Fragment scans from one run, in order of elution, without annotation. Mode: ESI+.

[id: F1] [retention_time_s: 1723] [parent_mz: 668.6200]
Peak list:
- [651.652, 15]
- [650.674, 30]
- [611.516, 2]
- [610.560, 3]
- [609.795, 3]
- [608.590, 2]
- [481.226, 2]
- [397.275, 2]
- [395.245, 2]
- [371.365, 82]
- [370.358, 100]
- [369.341, 40]
- [311.366, 30]
- [283.302, 33]
//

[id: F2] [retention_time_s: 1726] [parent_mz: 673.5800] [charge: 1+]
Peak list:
- [305.246, 15]
- [304.257, 86]
- [303.280, 100]
//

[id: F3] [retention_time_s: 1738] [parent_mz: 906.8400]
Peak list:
- [889.904, 26]
- [888.859, 5]
- [633.638, 11]
- [632.667, 6]
- [609.631, 16]
- [608.649, 21]
- [607.629, 100]
- [606.641, 90]
- [605.640, 88]
- [604.657, 70]
- [603.659, 23]
- [577.586, 14]
- [576.571, 5]
//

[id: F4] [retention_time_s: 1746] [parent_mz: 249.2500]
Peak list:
- [231.157, 10]
- [207.106, 2]
- [189.225, 2]
- [132.112, 100]
- [118.129, 28]
//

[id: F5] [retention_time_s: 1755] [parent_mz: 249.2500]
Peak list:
- [231.185, 10]
- [203.126, 2]
- [132.118, 100]
- [118.121, 28]
//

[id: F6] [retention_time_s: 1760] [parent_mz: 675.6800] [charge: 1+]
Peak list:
- [658.375, 3]
- [657.488, 3]
- [371.383, 5]
- [370.367, 6]
- [369.356, 3]
- [307.295, 35]
- [306.213, 100]
- [305.263, 84]
//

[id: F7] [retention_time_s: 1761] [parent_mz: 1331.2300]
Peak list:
- [1322.691, 21]
- [1313.910, 45]
- [1287.086, 26]
- [1285.133, 19]
- [1272.300, 12]
- [1269.779, 31]
- [1257.675, 13]
- [1198.137, 15]
- [1182.181, 20]
- [1160.637, 37]
- [1048.379, 17]
- [1047.111, 18]
- [887.784, 19]
- [784.136, 15]
- [745.863, 12]
- [680.808, 55]
- [673.674, 100]
- [487.381, 13]
//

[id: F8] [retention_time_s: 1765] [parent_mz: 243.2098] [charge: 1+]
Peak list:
- [243.213, 100]
- [215.170, 23]
- [201.251, 21]
- [187.183, 43]
- [182.930, 2]
- [175.114, 4]
- [173.111, 19]
- [163.214, 4]
- [161.167, 71]
- [159.166, 9]
- [149.146, 19]
- [147.136, 67]
- [135.108, 51]
- [133.097, 23]
- [121.089, 20]
- [109.093, 10]
- [107.091, 12]
- [95.099, 12]
//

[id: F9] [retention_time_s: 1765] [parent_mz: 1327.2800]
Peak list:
- [1309.146, 100]
- [1281.998, 28]
- [1280.876, 41]
- [1267.480, 20]
- [1253.050, 21]
- [1242.573, 30]
- [1206.554, 43]
- [1169.149, 25]
- [1167.570, 23]
- [908.555, 31]
- [873.746, 20]
- [826.792, 23]
- [675.779, 28]
- [674.751, 38]
- [673.714, 22]
- [667.616, 30]
- [642.458, 40]
- [390.380, 33]
//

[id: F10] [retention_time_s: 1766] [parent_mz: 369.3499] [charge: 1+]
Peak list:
- [369.348, 100]
- [313.296, 10]
- [287.278, 28]
- [273.236, 18]
- [259.252, 25]
- [257.246, 28]
- [243.188, 43]
- [233.249, 29]
- [229.174, 14]
- [219.214, 17]
- [215.189, 15]
- [203.162, 25]
- [189.180, 24]
- [175.171, 20]
- [161.156, 31]
- [149.117, 16]
- [147.087, 19]
- [135.123, 23]
//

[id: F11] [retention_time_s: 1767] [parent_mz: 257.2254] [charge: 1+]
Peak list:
- [239.182, 4]
- [229.210, 17]
- [215.160, 25]
- [201.172, 54]
- [189.213, 7]
- [187.120, 17]
- [175.168, 100]
- [173.211, 9]
- [161.133, 83]
- [149.150, 38]
- [147.098, 67]
- [135.098, 56]
- [133.146, 11]
- [123.150, 5]
- [121.113, 24]
- [111.146, 5]
- [107.087, 10]
- [95.127, 11]
//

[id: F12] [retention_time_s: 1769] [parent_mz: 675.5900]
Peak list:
- [675.593, 53]
- [370.353, 4]
- [369.369, 2]
- [307.216, 7]
- [306.235, 74]
- [305.278, 100]
//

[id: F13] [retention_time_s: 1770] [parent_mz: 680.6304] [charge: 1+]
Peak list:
- [662.631, 3]
- [369.346, 4]
- [312.335, 100]
//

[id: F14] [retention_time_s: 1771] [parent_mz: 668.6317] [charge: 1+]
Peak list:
- [668.640, 100]
- [660.412, 4]
- [651.545, 10]
- [650.765, 14]
- [633.037, 4]
- [624.507, 4]
- [611.316, 4]
- [610.576, 5]
- [595.385, 4]
- [587.419, 4]
- [583.381, 6]
- [581.425, 3]
- [523.425, 3]
- [484.074, 4]
- [386.362, 4]
- [369.359, 44]
- [311.321, 59]
- [283.247, 52]
//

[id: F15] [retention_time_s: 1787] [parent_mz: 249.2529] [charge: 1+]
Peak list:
- [231.143, 13]
- [221.225, 2]
- [207.225, 2]
- [203.211, 2]
- [189.107, 2]
- [132.151, 100]
- [118.118, 31]
//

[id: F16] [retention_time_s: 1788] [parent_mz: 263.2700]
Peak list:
- [146.154, 2]
- [132.138, 100]
- [104.992, 9]
//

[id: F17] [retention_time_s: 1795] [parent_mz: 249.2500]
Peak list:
- [231.111, 12]
- [207.124, 2]
- [203.191, 3]
- [189.154, 2]
- [132.100, 100]
- [118.101, 30]
//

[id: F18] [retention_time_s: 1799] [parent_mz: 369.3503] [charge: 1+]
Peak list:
- [351.182, 39]
- [287.236, 69]
- [273.250, 46]
- [259.283, 63]
- [257.185, 66]
- [243.212, 100]
- [233.221, 70]
- [229.202, 36]
- [219.219, 30]
- [215.159, 32]
- [205.202, 27]
- [203.189, 56]
- [189.185, 50]
- [175.136, 47]
- [161.111, 69]
- [149.104, 39]
- [147.103, 42]
- [135.092, 53]
//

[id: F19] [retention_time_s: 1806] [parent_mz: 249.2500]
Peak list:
- [231.140, 11]
- [207.132, 2]
- [191.123, 2]
- [132.103, 100]
- [118.136, 28]
//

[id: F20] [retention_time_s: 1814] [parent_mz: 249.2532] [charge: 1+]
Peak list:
- [231.125, 9]
- [189.151, 3]
- [132.154, 100]
- [118.124, 30]
//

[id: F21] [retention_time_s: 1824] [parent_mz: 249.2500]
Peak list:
- [231.137, 12]
- [203.181, 3]
- [189.145, 2]
- [132.131, 100]
- [118.117, 29]
//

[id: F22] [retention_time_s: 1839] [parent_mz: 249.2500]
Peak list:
- [231.148, 12]
- [203.144, 2]
- [132.119, 100]
- [118.117, 28]
//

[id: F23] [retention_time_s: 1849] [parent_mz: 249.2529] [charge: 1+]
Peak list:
- [231.147, 10]
- [207.089, 2]
- [191.054, 2]
- [132.073, 100]
- [118.125, 27]
//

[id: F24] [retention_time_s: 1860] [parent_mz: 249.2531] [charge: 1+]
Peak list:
- [231.133, 10]
- [189.097, 2]
- [132.139, 100]
- [118.131, 29]
//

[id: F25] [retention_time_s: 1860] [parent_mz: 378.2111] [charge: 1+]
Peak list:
- [372.079, 51]
- [360.288, 91]
- [360.178, 100]
- [360.118, 51]
- [359.146, 47]
- [359.122, 44]
- [328.850, 52]
- [318.210, 56]
- [317.147, 79]
- [221.102, 50]
- [213.156, 51]
- [99.043, 88]
- [97.065, 65]
//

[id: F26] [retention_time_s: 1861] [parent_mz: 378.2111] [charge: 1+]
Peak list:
- [361.153, 64]
- [360.255, 100]
- [359.274, 13]
- [343.279, 10]
- [336.278, 10]
- [334.235, 12]
- [320.157, 13]
- [319.201, 22]
- [318.076, 36]
- [315.088, 13]
- [292.897, 17]
- [290.261, 13]
- [248.104, 21]
- [195.220, 11]
- [115.106, 10]
- [113.018, 11]
- [101.061, 12]
- [99.093, 11]
//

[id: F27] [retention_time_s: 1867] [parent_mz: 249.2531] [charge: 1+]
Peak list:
- [231.123, 11]
- [189.035, 3]
- [132.154, 100]
- [118.109, 29]
//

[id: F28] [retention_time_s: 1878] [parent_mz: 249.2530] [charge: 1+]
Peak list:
- [231.121, 12]
- [203.084, 2]
- [191.184, 2]
- [189.081, 2]
- [132.133, 100]
- [118.128, 30]
//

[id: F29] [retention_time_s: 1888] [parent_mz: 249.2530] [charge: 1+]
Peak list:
- [231.165, 11]
- [203.158, 3]
- [189.048, 2]
- [132.147, 100]
- [118.156, 31]
//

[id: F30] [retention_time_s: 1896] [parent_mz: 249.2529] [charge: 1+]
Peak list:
- [231.154, 10]
- [207.160, 2]
- [203.184, 2]
- [132.140, 100]
- [118.155, 27]
//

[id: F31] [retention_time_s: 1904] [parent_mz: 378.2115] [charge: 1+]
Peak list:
- [361.252, 74]
- [360.228, 100]
- [343.224, 18]
- [342.139, 11]
- [334.243, 18]
- [320.225, 20]
- [319.211, 19]
- [318.353, 45]
- [293.188, 10]
- [290.224, 14]
- [248.097, 14]
- [157.045, 13]
- [123.067, 11]
- [115.138, 16]
- [111.122, 19]
- [101.056, 8]
- [99.136, 15]
- [97.114, 17]
//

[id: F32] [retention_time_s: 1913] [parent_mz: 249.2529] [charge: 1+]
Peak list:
- [231.144, 12]
- [132.143, 100]
- [118.104, 28]
//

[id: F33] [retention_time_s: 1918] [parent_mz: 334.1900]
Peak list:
- [317.249, 63]
- [316.210, 100]
- [306.202, 9]
- [298.277, 14]
- [289.949, 10]
- [288.213, 10]
- [275.161, 10]
- [274.171, 31]
- [215.104, 58]
- [204.213, 9]
- [171.187, 17]
- [157.087, 9]
- [149.043, 10]
- [123.092, 9]
- [115.045, 10]
- [112.976, 10]
- [101.122, 14]
- [97.086, 22]
//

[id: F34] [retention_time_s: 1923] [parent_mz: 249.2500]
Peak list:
- [231.168, 11]
- [189.147, 2]
- [132.108, 100]
- [118.160, 27]
//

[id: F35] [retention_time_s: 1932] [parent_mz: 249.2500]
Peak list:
- [231.216, 12]
- [207.173, 2]
- [203.163, 3]
- [132.162, 100]
- [118.116, 28]
//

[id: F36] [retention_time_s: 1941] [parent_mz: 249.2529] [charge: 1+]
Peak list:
- [231.124, 11]
- [189.114, 2]
- [132.147, 100]
- [118.103, 27]
//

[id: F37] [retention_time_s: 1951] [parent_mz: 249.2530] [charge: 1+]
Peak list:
- [231.207, 13]
- [203.190, 2]
- [191.156, 2]
- [189.071, 2]
- [132.112, 100]
- [118.105, 31]
//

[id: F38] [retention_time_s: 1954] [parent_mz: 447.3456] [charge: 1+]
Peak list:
- [431.258, 26]
- [430.344, 25]
- [413.261, 10]
- [403.341, 5]
- [388.176, 10]
- [363.165, 6]
- [318.194, 5]
- [308.205, 33]
- [307.181, 16]
- [290.136, 100]
- [289.245, 62]
- [149.048, 6]
- [142.147, 52]
- [141.121, 92]
- [100.083, 8]
- [99.124, 27]
- [86.095, 10]
- [85.075, 36]
//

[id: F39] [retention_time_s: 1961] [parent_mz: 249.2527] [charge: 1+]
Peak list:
- [231.147, 10]
- [207.262, 2]
- [189.025, 3]
- [132.127, 100]
- [118.140, 31]
//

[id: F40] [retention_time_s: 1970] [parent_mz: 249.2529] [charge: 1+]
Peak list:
- [231.166, 13]
- [207.175, 2]
- [203.169, 2]
- [189.209, 2]
- [132.126, 100]
- [118.139, 30]
//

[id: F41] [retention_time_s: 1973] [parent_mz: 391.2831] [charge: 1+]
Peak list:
- [391.289, 100]
- [375.195, 20]
- [374.299, 26]
- [357.092, 6]
- [333.182, 5]
- [332.120, 11]
- [280.112, 43]
- [279.152, 21]
- [262.158, 10]
- [261.203, 3]
- [168.065, 6]
- [167.049, 12]
- [150.011, 23]
- [149.006, 48]
- [123.084, 3]
- [114.154, 10]
- [113.103, 17]
- [71.077, 7]
//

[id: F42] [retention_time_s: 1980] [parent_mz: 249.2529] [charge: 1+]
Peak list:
- [231.139, 9]
- [203.135, 2]
- [189.047, 3]
- [132.096, 100]
- [118.099, 30]
//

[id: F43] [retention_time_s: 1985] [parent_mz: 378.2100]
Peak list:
- [361.253, 48]
- [360.203, 100]
- [343.297, 11]
- [342.217, 11]
- [336.198, 8]
- [334.222, 11]
- [320.237, 10]
- [319.097, 25]
- [318.133, 47]
- [315.287, 10]
- [301.179, 8]
- [290.194, 9]
- [195.191, 8]
- [157.101, 11]
- [141.162, 11]
- [115.105, 10]
- [113.094, 15]
- [99.076, 18]
//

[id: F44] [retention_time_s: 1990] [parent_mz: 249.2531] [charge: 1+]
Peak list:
- [231.108, 11]
- [203.133, 2]
- [132.100, 100]
- [118.129, 33]
//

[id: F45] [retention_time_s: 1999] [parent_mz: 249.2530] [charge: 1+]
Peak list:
- [232.162, 2]
- [231.128, 13]
- [203.208, 2]
- [189.113, 2]
- [132.126, 100]
- [118.092, 29]
//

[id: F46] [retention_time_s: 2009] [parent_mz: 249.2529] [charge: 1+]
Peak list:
- [231.241, 12]
- [132.134, 100]
- [118.148, 31]
//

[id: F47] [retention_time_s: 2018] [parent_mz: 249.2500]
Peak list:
- [231.176, 12]
- [189.198, 2]
- [132.166, 100]
- [118.140, 28]
//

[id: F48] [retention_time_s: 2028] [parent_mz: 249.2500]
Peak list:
- [231.145, 13]
- [203.161, 2]
- [189.170, 3]
- [132.153, 100]
- [118.128, 29]
//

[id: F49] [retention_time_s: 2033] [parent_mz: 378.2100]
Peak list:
- [361.185, 62]
- [360.345, 100]
- [359.411, 8]
- [343.204, 18]
- [320.241, 24]
- [319.182, 21]
- [318.247, 32]
- [315.312, 9]
- [293.150, 14]
- [290.296, 8]
- [289.152, 16]
- [248.219, 18]
- [207.899, 8]
- [195.078, 12]
- [141.107, 11]
- [115.141, 13]
- [111.118, 9]
- [99.134, 16]
//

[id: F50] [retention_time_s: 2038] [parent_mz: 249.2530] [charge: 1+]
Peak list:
- [231.162, 11]
- [203.190, 3]
- [189.132, 3]
- [132.079, 100]
- [118.121, 26]
//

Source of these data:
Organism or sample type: Homo sapiens
MS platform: LTQ Velos ETD
Method: LC-MS/MS lipidomics, positive mode
Material: blood plasma
Data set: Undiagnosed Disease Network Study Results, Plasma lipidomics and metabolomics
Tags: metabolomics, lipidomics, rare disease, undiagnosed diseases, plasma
